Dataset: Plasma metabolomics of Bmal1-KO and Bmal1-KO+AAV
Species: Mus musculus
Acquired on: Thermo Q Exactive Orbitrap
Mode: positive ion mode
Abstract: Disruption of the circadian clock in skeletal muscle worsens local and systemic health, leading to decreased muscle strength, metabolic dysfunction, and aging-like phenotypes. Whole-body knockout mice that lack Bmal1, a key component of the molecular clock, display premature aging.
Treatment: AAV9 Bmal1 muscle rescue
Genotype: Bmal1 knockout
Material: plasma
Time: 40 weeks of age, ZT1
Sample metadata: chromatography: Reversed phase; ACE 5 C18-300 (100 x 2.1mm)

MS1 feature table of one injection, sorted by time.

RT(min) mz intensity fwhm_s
16.84 90.507 2.0e5 2
16.84 195.122 1.1e5 37
16.85 247.166 3.7e5 38
16.85 321.314 1.8e5 5
16.85 122.547 1.1e5 11
16.86 123.092 1.3e5 39
16.87 165.113 1.7e5 30
16.88 496.339 2.5e5 1
16.88 184.985 3.8e5 26
16.88 226.951 1.2e5 19
16.90 186.980 1.4e5 25
16.92 87.056 9.9e4 5
16.92 230.139 2.0e5 32
16.92 88.076 1.2e5 40
16.96 131.533 6.3e5 22
16.96 111.522 2.3e5 107
16.97 132.531 2.6e5 21
16.97 101.071 6.1e5 29
16.97 312.325 3.0e5 5
16.97 156.042 1.2e5 25
16.97 90.507 1.9e5 3
16.98 752.557 1.9e5 8
16.99 794.605 2.2e5 22
17.00 408.307 5.3e5 1
17.00 105.042 2.1e5 16
17.00 209.153 1.8e5 2
17.00 208.169 1.7e5 2
17.00 768.594 1.1e5 8
17.01 110.071 2.6e5 1
17.01 97.076 2.0e5 8
17.01 87.056 1.8e5 2
17.01 103.087 1.6e5 1
17.02 149.082 9.4e5 3
17.02 138.066 6.3e5 3
17.02 84.056 5.4e5 1
17.02 149.094 4.2e5 2
17.02 122.071 4.0e5 3
17.02 117.066 3.9e5 2
17.02 95.061 3.7e5 2
17.02 165.076 3.7e5 2
17.02 181.108 3.4e5 1
17.02 154.097 2.4e5 2
17.02 183.087 2.4e5 1
17.02 220.118 2.2e5 3
17.02 141.065 2.0e5 2
17.02 127.050 2.0e5 2
17.02 138.102 1.6e5 2
17.02 166.097 1.5e5 30
17.02 176.105 1.5e5 2
17.02 157.085 1.4e5 2
17.02 162.090 1.3e5 2
17.02 74.048 1.2e5 2
17.02 108.068 1.2e5 1
17.02 141.078 1.1e5 2
17.02 109.064 1.1e5 2
17.02 96.068 1.1e5 2
17.02 118.050 1.1e5 1
17.02 114.066 1.0e5 3
17.02 142.061 1.0e5 2
17.02 253.179 9.9e4 30
17.02 136.086 8.9e5 3
17.02 96.056 5.3e5 3
17.02 112.063 4.7e5 3
17.02 167.092 4.3e5 3
17.02 94.053 2.1e5 2
17.02 204.137 1.4e5 2
17.02 74.061 1.2e5 4
17.03 137.082 2.8e5 4
17.03 154.060 2.6e5 3
17.03 152.081 1.0e5 2
17.04 198.106 1.3e5 3
17.04 125.071 7.9e5 5
17.04 202.108 7.6e5 4
17.04 115.050 6.7e5 5
17.04 137.094 5.1e5 4
17.04 120.056 5.0e5 3
17.04 97.040 1.5e5 5
17.05 126.066 6.0e5 4
17.05 107.060 4.0e5 5
17.05 98.048 3.8e5 5
17.05 161.082 5.7e5 5
17.05 169.084 1.7e5 4
17.06 83.050 1.4e5 4
17.11 124.083 5.3e5 2
17.26 85.040 1.2e5 4
17.34 85.040 1.1e5 4
17.40 85.040 1.3e5 2
